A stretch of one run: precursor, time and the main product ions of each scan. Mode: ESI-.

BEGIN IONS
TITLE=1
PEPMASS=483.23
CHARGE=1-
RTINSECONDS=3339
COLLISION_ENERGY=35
170.94 150
229.23 23
237.17 115
291.15 26
329.20 102
353.16 28
355.11 28
383.17 166
391.32 39
409.26 999
410.27 119
421.12 25
447.34 25
448.13 41
465.01 76
END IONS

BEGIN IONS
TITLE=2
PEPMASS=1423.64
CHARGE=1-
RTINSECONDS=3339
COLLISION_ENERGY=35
448.41 254
997.90 270
1068.51 96
1079.58 573
1115.28 259
1165.30 245
1173.53 81
1185.57 69
1261.37 98
1275.79 308
1283.84 958
1293.50 212
1323.24 170
1347.26 262
1350.60 62
1352.65 148
1356.05 761
1362.92 93
1365.56 207
1381.46 64
1391.93 511
1393.17 479
1394.70 999
1395.44 153
1399.19 204
END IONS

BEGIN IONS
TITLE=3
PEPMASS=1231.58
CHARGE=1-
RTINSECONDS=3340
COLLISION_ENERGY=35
473.56 77
587.53 74
719.31 56
763.43 54
767.57 100
787.63 43
827.48 51
863.55 187
871.35 83
881.55 150
899.17 46
907.54 43
923.39 215
925.51 146
949.37 60
967.43 472
989.73 74
1007.40 45
1009.56 193
1025.54 545
1043.55 599
1051.64 292
1061.44 108
1067.73 108
1085.44 142
1147.51 56
1171.53 618
1189.63 999
END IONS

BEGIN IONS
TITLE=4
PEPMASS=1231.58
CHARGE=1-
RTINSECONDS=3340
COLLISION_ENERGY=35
719.38 85
845.36 95
863.49 129
864.47 70
871.48 93
877.52 72
881.62 162
882.51 67
923.50 128
925.61 66
967.52 300
968.60 100
989.61 93
1007.43 65
1008.73 99
1009.66 116
1025.50 391
1026.62 232
1043.55 541
1044.46 242
1051.49 297
1052.50 162
1061.46 86
1085.45 109
1171.60 756
1172.52 314
1189.53 999
1190.66 715
END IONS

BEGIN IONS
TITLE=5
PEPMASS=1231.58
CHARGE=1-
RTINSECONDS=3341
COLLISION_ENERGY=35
588.48 70
863.54 59
864.49 82
882.42 184
883.51 72
924.00 62
924.72 104
967.52 97
968.57 224
990.49 59
1008.61 114
1009.34 68
1011.04 57
1025.52 72
1026.58 453
1027.52 335
1044.57 331
1045.56 188
1052.54 226
1053.58 82
1062.44 87
1068.79 62
1149.01 70
1171.99 255
1172.68 390
1173.73 63
1190.47 999
1191.59 351
END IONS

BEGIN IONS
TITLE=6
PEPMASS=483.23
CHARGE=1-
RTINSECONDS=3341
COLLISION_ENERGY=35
170.91 109
229.24 21
237.11 68
325.21 20
329.37 119
383.29 191
391.32 86
409.29 999
410.40 119
447.37 68
448.25 24
464.57 34
465.45 41
END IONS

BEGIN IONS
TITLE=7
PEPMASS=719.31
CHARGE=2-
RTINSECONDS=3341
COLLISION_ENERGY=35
209.45 40
427.33 53
489.72 25
560.74 24
581.49 23
597.40 44
615.48 43
645.10 25
650.20 31
652.79 31
659.10 44
661.66 74
673.14 25
674.93 302
676.36 63
683.08 56
688.05 30
692.32 57
695.57 302
696.21 168
711.12 43
1332.80 81
1393.09 180
1393.69 999
END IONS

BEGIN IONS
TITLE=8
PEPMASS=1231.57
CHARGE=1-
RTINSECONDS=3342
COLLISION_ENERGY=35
749.60 72
827.47 81
863.58 210
864.53 93
881.76 178
907.55 68
923.56 145
967.36 413
968.46 155
989.64 142
1009.39 194
1010.38 124
1025.54 398
1026.63 306
1043.48 584
1044.61 209
1051.63 233
1052.57 165
1061.55 112
1062.72 96
1067.29 85
1085.38 149
1086.83 76
1147.67 77
1171.52 511
1172.56 411
1189.65 999
1190.60 686
END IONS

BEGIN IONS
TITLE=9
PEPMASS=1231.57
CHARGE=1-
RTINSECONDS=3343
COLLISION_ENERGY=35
720.64 63
882.46 143
923.83 62
924.65 90
925.67 61
967.62 77
968.50 332
969.44 65
1008.47 84
1010.44 163
1025.88 119
1026.54 433
1027.62 141
1043.56 67
1044.57 412
1045.52 180
1052.66 268
1053.53 87
1062.62 97
1068.65 85
1086.46 108
1087.63 68
1148.55 65
1171.43 66
1172.61 745
1173.59 172
1190.47 999
1191.54 470
END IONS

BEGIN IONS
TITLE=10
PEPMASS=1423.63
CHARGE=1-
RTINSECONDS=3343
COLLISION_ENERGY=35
729.65 626
880.43 167
964.02 240
1029.72 157
1040.23 443
1175.54 999
1216.83 330
1219.24 130
1220.68 142
1223.49 255
1260.74 167
1307.85 367
1325.43 259
1337.45 70
1362.77 126
1363.61 507
1365.84 534
1378.67 83
1387.87 117
1389.35 471
1391.85 93
1396.40 101
1401.16 720
1407.43 573
END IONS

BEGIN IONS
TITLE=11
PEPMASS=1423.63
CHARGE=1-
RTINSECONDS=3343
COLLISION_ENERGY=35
634.51 338
1029.36 120
1069.44 63
1153.48 176
1175.62 116
1235.64 775
1365.21 173
1366.36 354
1380.02 259
1381.92 454
1382.58 173
1393.75 70
1405.66 999
1406.58 341
END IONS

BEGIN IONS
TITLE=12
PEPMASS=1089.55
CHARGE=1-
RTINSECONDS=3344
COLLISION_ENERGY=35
437.52 152
469.72 71
557.56 914
569.22 165
572.41 170
589.51 255
652.57 81
657.52 369
672.48 176
674.37 82
703.36 223
729.46 281
747.45 487
763.53 479
789.28 82
809.67 328
828.31 125
865.62 447
880.89 132
891.43 147
927.75 876
1011.72 132
1013.73 111
1023.26 61
1031.67 311
1045.31 228
1053.28 214
1071.31 999
END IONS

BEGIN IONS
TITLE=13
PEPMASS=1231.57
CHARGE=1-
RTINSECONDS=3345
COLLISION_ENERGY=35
817.58 50
864.39 62
882.48 160
924.66 144
925.41 87
967.88 65
968.72 182
969.68 55
990.69 59
992.25 98
1009.92 81
1010.76 59
1026.53 358
1027.58 163
1043.38 92
1044.52 347
1045.58 150
1052.42 216
1085.80 56
1086.71 198
1087.66 72
1089.56 78
1148.58 52
1172.60 626
1173.65 279
1189.63 90
1190.56 999
1191.61 414
END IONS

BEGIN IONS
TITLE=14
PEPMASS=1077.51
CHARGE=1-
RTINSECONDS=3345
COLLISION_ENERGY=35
551.54 161
695.32 999
705.17 180
843.74 448
941.84 465
979.90 88
1015.53 250
1017.35 88
1042.07 46
1047.43 131
1059.90 95
END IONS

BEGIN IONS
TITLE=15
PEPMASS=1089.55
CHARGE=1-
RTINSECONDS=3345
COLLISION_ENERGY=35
557.44 332
589.44 154
657.54 132
671.59 216
672.60 484
691.04 168
700.71 115
703.33 113
729.23 212
746.91 78
765.48 92
781.51 78
783.74 89
784.59 233
840.86 83
848.83 206
880.13 396
891.61 875
926.60 82
987.62 116
1026.86 340
1027.87 87
1031.54 450
1045.17 336
1053.38 195
1064.84 141
1070.59 526
1071.46 999
END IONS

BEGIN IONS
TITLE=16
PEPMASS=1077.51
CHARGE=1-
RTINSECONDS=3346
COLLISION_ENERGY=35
487.40 359
563.34 140
650.46 177
835.89 442
915.67 90
917.60 75
987.23 386
988.38 358
990.79 293
991.59 181
996.68 231
1009.95 275
1012.03 156
1022.45 169
1037.31 107
1042.78 131
1044.03 487
1056.68 999
1060.87 159
1069.27 971
END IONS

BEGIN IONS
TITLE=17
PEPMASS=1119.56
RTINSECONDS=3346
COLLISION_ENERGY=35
741.00 36
873.04 68
897.48 65
916.46 39
939.44 37
943.61 51
962.06 153
963.34 112
981.68 106
988.84 167
997.53 576
998.31 528
1021.51 41
1023.77 51
1026.22 152
1035.68 43
1036.87 41
1044.47 150
1045.45 94
1052.97 48
1054.03 107
1087.88 178
1089.37 100
1090.09 31
1097.71 92
1101.27 999
1102.12 133
1109.78 321
END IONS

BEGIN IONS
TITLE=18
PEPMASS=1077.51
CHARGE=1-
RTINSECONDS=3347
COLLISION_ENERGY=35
593.49 242
598.42 200
660.31 400
677.47 123
691.46 201
695.39 397
819.87 108
830.73 106
844.97 331
871.32 253
897.74 106
919.21 283
931.38 235
959.63 105
975.75 745
1019.53 184
1033.20 999
1057.70 256
1059.24 428
1060.13 356
1065.97 150
END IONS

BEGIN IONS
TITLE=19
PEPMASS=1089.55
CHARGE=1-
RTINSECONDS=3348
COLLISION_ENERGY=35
458.40 213
540.43 208
557.49 229
569.37 179
598.55 176
604.52 249
657.56 448
717.61 195
728.44 149
729.45 138
743.12 124
744.67 148
747.47 296
762.66 343
777.28 153
781.30 263
891.61 377
927.60 191
989.53 200
1026.79 236
1027.72 327
1031.59 999
1035.36 563
1049.29 276
1053.44 687
1058.58 314
1067.28 218
1071.67 770
END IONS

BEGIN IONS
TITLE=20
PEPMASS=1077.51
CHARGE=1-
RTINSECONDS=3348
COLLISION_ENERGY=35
320.45 95
339.10 179
429.08 117
600.39 262
724.21 420
844.10 448
916.63 254
996.19 158
1016.53 199
1018.70 87
1042.56 171
1060.18 999
END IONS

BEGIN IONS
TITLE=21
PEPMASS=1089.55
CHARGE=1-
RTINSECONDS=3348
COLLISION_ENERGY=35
499.35 70
514.08 180
557.86 379
569.55 73
590.60 82
657.45 150
730.62 410
784.60 160
880.26 83
880.99 300
881.80 189
892.42 999
926.83 375
946.73 206
994.70 470
1012.28 253
1014.93 127
1021.55 74
1027.77 448
1032.60 846
1036.42 448
1043.53 92
1046.39 117
1054.27 782
1067.94 127
1071.02 82
1072.54 402
1075.13 704
END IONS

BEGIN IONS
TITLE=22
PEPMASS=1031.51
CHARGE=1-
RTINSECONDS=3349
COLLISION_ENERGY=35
441.66 108
457.44 43
487.51 95
489.44 144
499.30 31
511.59 35
531.42 224
571.44 36
599.48 999
671.32 809
689.49 531
707.67 108
747.64 41
765.48 161
807.51 168
825.67 38
851.50 181
869.46 489
909.50 148
927.50 480
936.01 36
969.45 86
971.52 174
987.37 43
994.78 66
998.17 33
1007.09 51
1013.39 635
END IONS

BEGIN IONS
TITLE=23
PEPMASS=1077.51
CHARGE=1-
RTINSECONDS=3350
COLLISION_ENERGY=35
426.64 94
475.10 343
630.13 41
660.64 109
729.38 413
744.64 41
851.46 121
906.93 999
907.69 759
913.57 66
939.20 92
946.47 52
955.74 515
957.64 52
971.89 264
979.70 138
996.39 235
1010.74 112
1014.28 68
1016.65 76
1032.98 269
1033.78 75
1054.37 219
1058.65 659
1059.46 374
1068.12 315
END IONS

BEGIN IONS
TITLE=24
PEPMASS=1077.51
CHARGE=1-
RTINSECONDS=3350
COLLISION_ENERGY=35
340.21 232
461.44 120
528.29 315
828.45 142
898.34 90
908.64 70
914.61 141
926.25 73
956.66 186
963.61 156
972.12 70
997.73 311
998.36 161
1019.48 65
1033.53 99
1034.61 80
1053.02 383
1056.23 504
1060.46 999
END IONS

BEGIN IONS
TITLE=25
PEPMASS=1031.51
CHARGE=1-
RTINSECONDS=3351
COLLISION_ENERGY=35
335.29 33
409.53 39
439.25 39
441.40 60
455.45 55
481.30 47
487.49 119
489.44 88
511.50 58
527.06 41
531.40 113
559.67 36
599.39 999
627.38 47
671.41 383
689.48 468
707.46 162
741.58 46
765.65 116
807.49 207
825.58 56
851.43 72
869.46 689
927.52 245
969.36 36
971.57 181
987.49 47
1013.46 666
END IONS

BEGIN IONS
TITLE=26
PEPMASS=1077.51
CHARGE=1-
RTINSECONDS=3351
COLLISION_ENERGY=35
410.58 167
673.44 323
694.75 190
737.28 999
738.49 137
753.63 69
781.61 128
790.23 230
838.59 97
990.27 131
997.86 170
1005.15 320
1017.54 340
1026.68 928
1041.80 156
1043.89 311
1049.31 155
1061.69 38
1064.90 460
1069.41 342
END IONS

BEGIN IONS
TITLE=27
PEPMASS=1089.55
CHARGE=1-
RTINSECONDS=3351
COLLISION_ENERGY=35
457.38 312
558.80 306
568.45 101
570.29 59
581.40 66
604.55 153
605.68 398
653.08 200
657.46 105
663.46 294
673.37 105
763.29 135
766.47 65
794.31 155
835.33 95
862.95 999
892.64 856
1027.80 275
1032.72 531
1046.69 148
1052.50 250
1054.74 945
1059.67 144
1063.56 778
1068.42 556
1071.92 556
1072.56 257
1073.26 83
END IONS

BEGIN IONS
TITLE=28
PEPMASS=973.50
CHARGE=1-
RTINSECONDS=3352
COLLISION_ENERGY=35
453.40 137
472.80 250
473.52 137
489.49 109
540.54 142
541.64 225
581.26 144
631.46 129
646.65 100
731.66 115
764.21 189
801.38 85
811.55 331
827.33 155
867.62 258
874.43 268
893.49 229
906.33 369
911.52 99
912.75 209
927.20 115
929.41 390
942.65 261
945.72 88
954.57 222
955.58 999
956.26 217
958.08 175
END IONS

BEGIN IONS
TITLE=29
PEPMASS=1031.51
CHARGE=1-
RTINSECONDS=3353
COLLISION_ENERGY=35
383.42 56
441.35 71
481.29 28
487.42 40
489.41 108
499.34 61
511.34 138
531.46 108
559.58 108
599.53 999
627.71 29
671.42 451
689.54 526
707.57 170
747.49 28
765.49 119
807.51 135
851.39 74
869.46 493
909.44 42
927.51 214
969.39 46
971.47 80
986.41 29
989.85 41
995.48 34
1013.46 607
1016.97 34
END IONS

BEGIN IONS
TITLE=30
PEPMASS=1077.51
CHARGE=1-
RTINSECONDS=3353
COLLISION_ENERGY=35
375.39 256
536.66 60
657.22 70
684.54 57
715.08 105
781.73 312
893.22 39
949.67 103
963.47 48
964.73 174
1019.78 115
1034.81 48
1035.88 193
1041.25 212
1043.63 378
1061.37 999
END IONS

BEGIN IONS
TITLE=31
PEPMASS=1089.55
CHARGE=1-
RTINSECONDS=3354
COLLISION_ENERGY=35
450.34 714
569.32 104
603.35 438
657.52 558
658.55 659
671.63 116
673.34 219
680.53 152
729.37 145
748.50 116
762.42 90
892.60 660
911.06 207
928.49 999
956.68 290
1012.83 186
1026.90 93
1029.71 192
1031.63 156
1032.49 844
1036.85 934
1046.36 526
1050.83 452
1054.61 163
1063.77 485
1071.24 220
1072.54 865
1073.60 250
END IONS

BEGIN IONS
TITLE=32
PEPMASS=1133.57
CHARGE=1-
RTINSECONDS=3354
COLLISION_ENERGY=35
821.55 25
953.65 43
955.71 31
971.54 999
986.37 26
1035.39 24
1048.82 94
1053.59 39
1074.82 39
1097.84 80
1114.56 37
1116.32 73
1118.38 83
END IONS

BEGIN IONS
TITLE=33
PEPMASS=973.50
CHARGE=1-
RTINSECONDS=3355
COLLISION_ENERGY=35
453.49 106
479.24 81
487.49 76
489.48 88
503.58 261
541.36 356
569.52 146
613.71 85
651.49 137
666.06 116
667.63 90
735.23 84
793.62 172
804.94 411
811.07 284
827.86 190
885.66 162
892.26 277
893.54 86
909.69 132
910.95 193
911.68 204
913.34 138
914.42 92
924.14 93
929.35 316
937.26 138
955.12 999
END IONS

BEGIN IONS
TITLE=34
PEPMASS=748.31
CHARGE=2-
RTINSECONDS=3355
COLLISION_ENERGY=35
269.31 27
281.43 111
322.82 51
329.11 107
417.34 27
463.59 24
614.32 78
617.91 156
620.26 33
641.02 70
666.65 48
683.54 405
704.22 999
725.23 300
726.62 47
729.84 75
738.41 47
1247.79 30
1391.01 30
1450.97 255
1451.82 73
END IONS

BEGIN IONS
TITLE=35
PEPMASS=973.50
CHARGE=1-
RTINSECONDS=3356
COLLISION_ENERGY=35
423.56 78
454.71 83
558.41 91
612.49 180
613.26 60
649.48 142
692.35 66
725.30 143
751.79 111
779.32 109
812.53 112
825.47 279
839.61 62
841.28 99
854.35 138
891.77 95
901.66 297
912.63 541
913.40 151
915.72 999
924.97 268
926.16 120
930.02 96
951.65 255
954.38 75
956.55 279
957.57 892
968.95 114
END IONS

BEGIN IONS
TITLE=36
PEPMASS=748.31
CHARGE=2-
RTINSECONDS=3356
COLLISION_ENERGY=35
683.38 145
704.23 999
704.94 89
725.18 912
725.84 126
727.69 42
891.44 22
980.69 25
1349.69 26
1350.88 20
1391.61 32
1451.06 23
1451.69 395
1452.42 27
END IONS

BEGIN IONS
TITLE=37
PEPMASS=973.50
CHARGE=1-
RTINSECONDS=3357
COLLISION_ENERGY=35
289.26 449
330.34 295
395.39 158
457.43 164
494.54 141
519.23 580
523.15 173
539.84 208
541.38 136
555.32 152
571.38 256
585.28 243
603.61 142
631.38 352
647.55 133
744.43 181
765.72 239
811.23 270
842.14 289
911.48 258
929.03 477
929.72 174
931.80 223
942.51 143
943.55 999
951.66 621
954.61 589
955.60 381
END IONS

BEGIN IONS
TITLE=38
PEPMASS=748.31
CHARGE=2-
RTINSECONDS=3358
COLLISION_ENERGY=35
281.42 202
283.43 38
297.99 122
329.37 84
376.21 223
417.27 71
435.53 33
465.38 64
486.54 90
489.32 27
489.99 33
501.78 54
522.04 46
545.53 38
556.47 88
649.70 35
660.32 94
668.19 28
683.16 34
687.57 37
704.28 999
712.25 93
718.16 111
725.33 443
729.20 36
730.65 48
1451.17 283
1451.81 227
END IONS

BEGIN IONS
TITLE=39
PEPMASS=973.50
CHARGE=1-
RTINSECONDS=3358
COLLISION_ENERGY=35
422.47 102
431.12 185
450.46 193
454.37 144
481.20 113
482.63 102
541.58 121
544.73 92
557.60 306
714.67 390
733.76 61
765.54 237
766.70 88
802.27 64
811.29 82
823.59 63
868.52 213
892.01 144
912.54 289
915.40 262
930.41 59
934.11 378
937.63 78
943.26 999
944.60 60
952.35 726
953.89 251
955.89 168
END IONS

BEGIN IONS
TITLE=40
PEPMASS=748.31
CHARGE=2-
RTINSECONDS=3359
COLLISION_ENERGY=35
279.17 21
330.38 22
382.39 33
494.47 31
600.34 33
668.34 35
674.36 65
683.25 92
704.28 999
704.94 159
721.18 38
725.25 846
731.43 39
846.38 40
907.34 35
1349.55 46
1391.58 33
1451.55 359
1452.63 106
END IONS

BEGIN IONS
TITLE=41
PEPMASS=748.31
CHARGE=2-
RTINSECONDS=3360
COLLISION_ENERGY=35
281.44 433
292.27 58
329.46 91
372.67 76
415.03 37
433.27 38
435.32 40
523.18 43
534.21 32
578.67 153
619.24 22
636.93 31
650.28 54
668.42 45
673.66 75
704.32 999
709.71 42
712.47 148
716.31 28
725.33 642
726.20 70
730.46 160
731.70 210
733.44 123
1335.71 44
1349.81 59
1451.56 317
END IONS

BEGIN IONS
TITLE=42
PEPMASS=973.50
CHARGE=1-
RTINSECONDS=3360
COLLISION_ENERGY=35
440.43 40
441.48 118
484.49 38
541.53 73
558.61 132
573.43 46
582.55 128
584.21 131
613.36 231
632.60 35
690.31 77
772.82 97
811.41 113
813.29 187
823.74 164
828.62 155
861.35 50
911.49 64
912.60 304
915.57 999
924.32 157
929.87 193
944.30 155
950.35 254
952.04 194
955.45 314
956.67 157
958.92 213
END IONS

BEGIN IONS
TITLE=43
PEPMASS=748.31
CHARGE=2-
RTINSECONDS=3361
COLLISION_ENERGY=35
683.39 95
704.37 999
712.21 26
725.25 524
726.15 58
1229.61 43
1349.56 29
1391.56 58
1451.52 332
1452.57 26
END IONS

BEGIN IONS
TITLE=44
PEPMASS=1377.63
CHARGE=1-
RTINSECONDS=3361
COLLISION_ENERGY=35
749.56 39
817.51 42
835.55 53
863.57 108
877.65 142
881.56 119
923.46 50
925.60 92
967.53 269
991.59 41
1007.55 48
1009.61 182
1025.61 232
1027.40 127
1033.52 40
1043.47 199
1051.60 156
1061.59 39
1135.53 72
1153.60 151
1171.59 892
1189.66 722
1213.57 171
1231.57 484
1273.46 95
1317.64 363
1335.62 999
1359.54 480
END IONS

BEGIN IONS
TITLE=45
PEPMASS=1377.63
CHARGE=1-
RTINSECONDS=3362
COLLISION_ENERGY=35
749.52 81
763.50 53
835.45 56
845.69 49
863.42 115
871.53 60
877.52 206
881.54 82
891.48 59
923.42 85
925.52 124
967.51 165
1007.44 66
1009.34 185
1025.50 312
1027.58 263
1043.47 176
1051.61 197
1153.54 166
1171.63 962
1189.55 942
1207.60 72
1213.49 238
1231.54 609
1273.58 113
1317.48 402
1335.63 999
1359.42 687
END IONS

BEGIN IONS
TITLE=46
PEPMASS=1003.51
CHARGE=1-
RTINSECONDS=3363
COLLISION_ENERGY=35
357.30 232
549.51 223
570.45 621
583.42 485
617.64 237
671.56 226
690.23 342
707.69 142
749.31 258
820.80 914
841.07 215
921.51 271
922.64 999
927.39 950
943.67 306
944.56 169
959.45 305
964.07 608
968.35 351
986.79 642
END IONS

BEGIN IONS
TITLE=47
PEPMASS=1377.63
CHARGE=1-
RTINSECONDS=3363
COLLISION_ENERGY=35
877.50 161
967.46 229
968.55 122
1009.53 145
1025.56 230
1026.62 312
1027.61 274
1033.37 123
1043.45 136
1044.43 168
1051.52 169
1153.49 155
1154.64 195
1171.55 999
1172.65 535
1189.61 805
1190.55 459
1213.42 293
1214.64 157
1231.45 580
1232.50 319
1274.57 136
1317.89 193
1318.75 138
1335.53 813
1336.64 772
1359.67 575
1360.60 223
END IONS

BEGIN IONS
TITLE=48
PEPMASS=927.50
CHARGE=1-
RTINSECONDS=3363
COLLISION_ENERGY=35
391.17 40
423.56 32
425.47 29
453.51 162
471.49 73
473.48 474
483.69 20
495.67 32
541.40 340
569.46 80
587.33 196
613.44 79
631.52 918
719.52 224
747.60 20
763.48 47
781.52 251
811.48 24
843.80 69
844.73 188
847.44 31
865.46 279
867.41 33
868.48 31
878.37 26
881.38 25
889.07 22
909.42 999
END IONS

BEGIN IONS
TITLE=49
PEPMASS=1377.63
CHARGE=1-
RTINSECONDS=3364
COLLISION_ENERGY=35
587.50 67
767.28 60
817.40 65
863.54 78
877.45 98
895.62 53
907.46 71
923.43 111
925.57 190
967.49 310
991.56 94
1009.49 116
1025.62 192
1027.52 143
1033.49 55
1043.53 115
1051.49 164
1069.41 52
1153.50 102
1171.62 930
1189.58 999
1207.55 72
1213.60 226
1231.56 605
1273.50 123
1317.45 352
1335.58 943
1359.59 413
END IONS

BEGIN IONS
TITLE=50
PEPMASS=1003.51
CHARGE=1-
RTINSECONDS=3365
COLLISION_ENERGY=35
423.42 136
467.16 203
587.48 999
596.09 101
614.19 530
657.60 138
661.36 252
722.39 64
800.77 695
802.49 388
872.42 166
880.44 262
888.45 291
927.57 513
935.73 283
939.69 231
941.02 151
941.74 287
968.57 240
975.02 357
980.86 160
982.19 157
985.57 218
END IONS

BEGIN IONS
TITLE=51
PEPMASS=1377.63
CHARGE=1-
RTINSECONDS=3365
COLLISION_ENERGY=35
877.58 106
923.54 104
967.53 202
1009.66 176
1025.59 269
1026.73 107
1027.67 132
1028.70 119
1033.29 76
1043.52 148
1051.67 151
1153.60 164
1171.57 999
1172.53 364
1189.57 895
1190.64 399
1213.54 242
1214.48 78
1231.43 583
1232.54 207
1273.39 104
1274.62 91
1317.65 257
1318.56 112
1335.62 973
1336.59 384
1359.47 501
1360.48 270
END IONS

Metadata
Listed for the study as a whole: food metagenome, blank sample
MS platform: LTQ-FT (Thermo Fisher Scientific)
Sample: organism: food metagenome; food: Pork hum
Dataset: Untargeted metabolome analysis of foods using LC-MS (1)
